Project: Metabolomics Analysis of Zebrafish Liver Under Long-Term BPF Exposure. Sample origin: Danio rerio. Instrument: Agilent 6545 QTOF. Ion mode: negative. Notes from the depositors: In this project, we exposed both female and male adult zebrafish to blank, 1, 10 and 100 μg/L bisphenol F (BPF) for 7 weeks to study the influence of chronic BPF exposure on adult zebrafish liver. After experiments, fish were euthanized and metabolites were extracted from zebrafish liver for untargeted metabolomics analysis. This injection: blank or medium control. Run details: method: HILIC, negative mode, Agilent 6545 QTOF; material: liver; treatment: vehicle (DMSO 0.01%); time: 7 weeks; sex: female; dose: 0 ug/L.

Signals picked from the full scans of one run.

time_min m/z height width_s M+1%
4.90 692.8 2.8e2 5 -
4.92 327.0 6.1e2 8 -
4.92 510.9 6.0e2 14 -
4.92 456.8 5.8e2 11 -
4.92 578.8 5.4e2 12 -
4.92 552.8 4.9e2 21 54
4.92 534.8 4.8e2 10 -
4.92 406.9 4.4e2 20 -
4.92 430.8 4.4e2 10 -
4.92 439.9 4.1e2 22 -
4.92 546.9 3.9e2 7 -
4.92 276.9 3.6e2 27 -
4.92 140.1 3.6e2 14 -
4.92 325.2 3.2e2 8 -
4.92 595.8 3.1e2 8 -
4.92 491.9 2.9e2 5 -
4.93 570.8 5.3e2 14 -
4.93 674.8 3.8e2 7 -
4.93 87.0 3.1e2 14 -
4.95 215.1 6.3e2 17 -
4.95 519.8 5.3e2 13 -
4.95 209.0 5.1e2 23 -
4.95 326.0 3.1e2 4 -
4.95 293.2 3.0e2 8 -
4.95 484.9 2.5e2 12 -
4.97 294.1 6.1e2 7 -
4.97 184.1 4.4e2 88 -
4.97 311.2 3.5e2 12 -
4.97 293.9 3.3e2 6 -
4.98 601.3 6.0e2 7 -
4.98 350.1 4.7e2 13 -
5.00 375.1 4.8e2 5 -
5.02 89.0 4.5e2 56 -
5.03 123.9 5.7e2 21 -
5.03 165.0 3.2e2 10 -
5.07 272.9 6.2e2 168 -
5.07 125.9 4.5e2 24 -
5.07 195.9 3.9e2 7 -
5.08 132.9 5.9e2 8 -
5.08 212.9 5.6e2 11 -
